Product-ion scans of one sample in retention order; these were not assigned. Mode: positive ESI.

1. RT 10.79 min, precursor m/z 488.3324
strong (>30%): 488.332
weak (<5%): 240.926 141.031 102.067 388.270 484.880 308.910 486.340 477.845 477.343 394.837 422.838 341.233 483.050 485.369 312.889

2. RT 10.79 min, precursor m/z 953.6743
strong (>30%): 953.677
weak (<5%): 471.112 473.088

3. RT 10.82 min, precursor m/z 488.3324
strong (>30%): 488.332
weak (<5%): 240.914 320.853 398.795 485.316 423.831 222.908 312.884 244.891 485.826 360.864 469.340

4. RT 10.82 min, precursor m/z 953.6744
strong (>30%): 953.668
weak (<5%): 950.437

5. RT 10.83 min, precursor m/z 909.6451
strong (>30%): 909.650
medium (5-30%): 909.971 908.622

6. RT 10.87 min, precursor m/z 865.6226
strong (>30%): 865.620
medium (5-30%): 613.506

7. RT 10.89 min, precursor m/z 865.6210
strong (>30%): 865.619
weak (<5%): 184.077 861.649 471.106 489.324 804.638 863.726 538.518 756.673

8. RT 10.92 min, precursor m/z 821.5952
strong (>30%): 821.594
medium (5-30%): 819.490 382.831 819.622
weak (<5%): 819.577 764.601 283.022

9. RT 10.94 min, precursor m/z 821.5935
strong (>30%): 821.595
weak (<5%): 117.097 749.536 756.745 756.562

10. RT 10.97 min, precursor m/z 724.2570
strong (>30%): 683.231 685.230 684.233
medium (5-30%): 724.250 686.233 667.199 669.191 184.074 185.999 627.178
weak (<5%): 687.239 415.110 629.172 630.166 549.212 668.203 550.250 670.202 686.442 605.272 335.023 701.237 611.146 721.476 721.556 449.103 416.098 689.526 349.057 408.271 360.056 722.498 146.979 137.142 185.078 401.066

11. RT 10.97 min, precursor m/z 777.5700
strong (>30%): 777.571
medium (5-30%): 597.475 146.985 184.073 774.548 581.388 393.301 427.343 498.297 418.949 392.301 650.914
weak (<5%): 604.555 774.498 644.275

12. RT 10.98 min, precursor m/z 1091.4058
strong (>30%): 471.105 473.100 466.537
medium (5-30%): 472.106 467.538 1088.683 172.114 474.103 475.089 1087.677 286.035 116.052 1088.788 643.275 173.115
weak (<5%): 395.157 268.024 45.024 644.305 1086.833 467.235 288.035 145.122 174.080 1087.833 477.091 1089.701 1086.901 469.240 1087.238 468.538 476.101 174.119 469.321 705.559

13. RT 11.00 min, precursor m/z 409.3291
strong (>30%): 409.329
medium (5-30%): 147.120 348.148 357.146 359.661 259.168 406.827 385.014 392.313 406.313 160.988 189.022 407.066 360.151 369.165
weak (<5%): 305.045 301.140 349.136 161.131 387.269 368.661 407.329

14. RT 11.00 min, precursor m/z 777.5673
strong (>30%): 777.568
medium (5-30%): 643.297 644.288 184.072
weak (<5%): 443.199 753.742 195.006 775.588 580.453 284.721 589.413 773.559 597.481 460.000 158.091 393.296 645.295 146.974 761.226

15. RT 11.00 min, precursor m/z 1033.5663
strong (>30%): 643.291 413.267 644.294 414.268
medium (5-30%): 1033.575 645.304 415.272 301.150
weak (<5%): 661.293 1029.650 409.325 302.156 1029.604

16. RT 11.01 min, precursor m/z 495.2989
strong (>30%): 495.300
medium (5-30%): 361.162 356.840 400.843

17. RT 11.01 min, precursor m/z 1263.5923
strong (>30%): 643.291 644.296
medium (5-30%): 1263.588 645.301
weak (<5%): 662.311 642.945 661.304

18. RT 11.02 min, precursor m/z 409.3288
strong (>30%): 409.329
medium (5-30%): 348.153 357.149 147.110 360.152 398.105 371.057 368.656 390.274 223.055 131.002 376.665 366.153 366.671 369.159 407.320 339.129 406.308 406.834 184.081 359.784 387.283

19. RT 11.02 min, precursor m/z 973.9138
strong (>30%): 643.291 644.299
medium (5-30%): 683.228 645.297 685.231 973.915 663.262 664.257 684.245
weak (<5%): 646.298 355.273 409.325 971.567 308.919 686.231 966.507 508.596 168.069 661.277 349.235 663.763 353.230 591.492

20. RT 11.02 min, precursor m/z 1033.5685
strong (>30%): 643.292 413.268 644.295
medium (5-30%): 414.267 1033.574 645.296 301.143
weak (<5%): 415.268 409.324 302.140 416.096 411.303 416.836 621.307 866.630 495.283 1030.649 347.881 661.304

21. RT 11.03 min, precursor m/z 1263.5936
strong (>30%): 643.291 644.295
medium (5-30%): 1263.602 645.291
weak (<5%): 644.226 1007.762 880.230 643.453 596.824 646.300 642.032 661.286

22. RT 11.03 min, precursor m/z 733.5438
strong (>30%): 733.543
medium (5-30%): 577.521
weak (<5%): 184.077 578.521 113.076 242.218 372.758 731.532 643.298 579.528 717.503

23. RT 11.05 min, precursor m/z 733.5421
strong (>30%): 733.542
weak (<5%): 184.074 275.272 731.613 730.506 591.525 579.534 594.597 346.892 153.136 577.519 592.554 589.518 566.541 563.532

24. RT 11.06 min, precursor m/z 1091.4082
strong (>30%): 471.106 473.104
medium (5-30%): 474.107 472.108 466.534 1087.683 467.534 1088.697 475.107 172.115 955.577 955.619 173.121
weak (<5%): 116.053 288.036 1086.845 395.168 286.033 468.552 1089.705

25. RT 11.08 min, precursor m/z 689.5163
strong (>30%): 689.519
medium (5-30%): 184.074 390.277
weak (<5%): 339.297 292.291 552.517 687.314 551.517 285.244 340.290 687.457 264.271 56.067 550.522 278.910 643.430 687.570 620.545 299.248 548.500 547.508

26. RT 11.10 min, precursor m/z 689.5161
strong (>30%): 689.516
medium (5-30%): 184.074
weak (<5%): 551.509 552.504 306.277 265.267 299.243 264.267 135.119 550.522 686.439 163.159 687.424 549.471 539.430 466.531 313.271 372.746 339.292 620.572 506.502 687.480 125.002 686.580 288.262 548.500 185.069 334.853 680.938

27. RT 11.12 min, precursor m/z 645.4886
strong (>30%): 645.490
medium (5-30%): 507.443
weak (<5%): 172.117 299.248 643.489 513.379 641.581 643.375 580.762 473.088 643.947 350.255 508.434 268.256 643.660

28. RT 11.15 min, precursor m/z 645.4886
strong (>30%): 645.491
weak (<5%): 299.258 643.525 582.722 172.118 643.297 507.466 508.452 597.033 116.054 507.537 560.760 466.521 642.429 642.924 262.910

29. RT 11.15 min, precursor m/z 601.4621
strong (>30%): 601.462
medium (5-30%): 598.592

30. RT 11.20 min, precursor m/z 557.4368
strong (>30%): 557.436
medium (5-30%): 209.188 332.880 134.093
weak (<5%): 554.868 240.919 450.813 322.866

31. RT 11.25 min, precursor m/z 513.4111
strong (>30%): 513.413
medium (5-30%): 495.437 471.110
weak (<5%): 473.103 480.817 402.863 172.120 450.833

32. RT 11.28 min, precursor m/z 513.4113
strong (>30%): 513.413
weak (<5%): 172.116 474.467 471.092 510.366 332.292 468.822 474.111 382.830 422.831 510.579 473.104

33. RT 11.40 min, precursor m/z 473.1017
strong (>30%): 172.117 116.054 471.104 473.100
medium (5-30%): 128.146 173.120 118.053 129.144 300.888 470.382 362.816 471.336 471.236 174.113 204.085 286.038 208.076 471.384
weak (<5%): 288.039

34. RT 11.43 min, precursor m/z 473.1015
strong (>30%): 172.115 471.104 473.102 116.054
medium (5-30%): 174.110 173.118 286.030 58.033 100.094 471.317 117.056 433.355 204.089 118.051 300.879 471.352
weak (<5%): 395.169 278.903 432.350

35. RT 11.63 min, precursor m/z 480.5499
strong (>30%): 480.550
medium (5-30%): 256.292 240.920 228.273 441.286
weak (<5%): 242.288 478.535 109.102 413.261 300.886

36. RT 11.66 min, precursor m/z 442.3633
strong (>30%): 442.364
medium (5-30%): 172.123 376.832 240.904 440.358

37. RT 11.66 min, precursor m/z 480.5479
strong (>30%): 480.550
medium (5-30%): 240.928 454.686 478.543

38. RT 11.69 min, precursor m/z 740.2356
strong (>30%): 699.209 701.208 700.214
medium (5-30%): 449.097 431.088 702.209 451.097 433.084 415.106 737.516 643.145 703.206 375.023 683.177 415.055
weak (<5%): 184.073 365.040 417.115 450.097 432.091 367.034 347.032 241.196 359.054 645.144 719.218 452.094 738.509 717.219 416.110 417.057 434.088 185.992 348.031 511.051 349.026

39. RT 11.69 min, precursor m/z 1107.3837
strong (>30%): 471.106 473.104
medium (5-30%): 472.107 474.106 475.100 116.053 288.036 172.116 286.040
weak (<5%): 323.209 477.093 476.083 395.159

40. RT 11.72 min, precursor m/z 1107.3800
strong (>30%): 471.106 473.102 472.105
medium (5-30%): 474.109 475.089 116.053 476.103 779.717 441.302
weak (<5%): 172.115 128.153 286.039 288.036 472.194 1107.392

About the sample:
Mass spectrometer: maXis
Study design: Subgingival and supragingival biofilms from adults with chronic periodontitis were sampled before and after a sodium hypochlorite or water rinse. Metabolite profiles were measured by LC-MS/MS and related to pocket depth and treatment over three visits.
Time: day 14 (visit 2)
Method: C18 reversed-phase UPLC, maXis Q-TOF, positive ESI
Clinical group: chronic periodontitis
Project: Periodontitis
Accession: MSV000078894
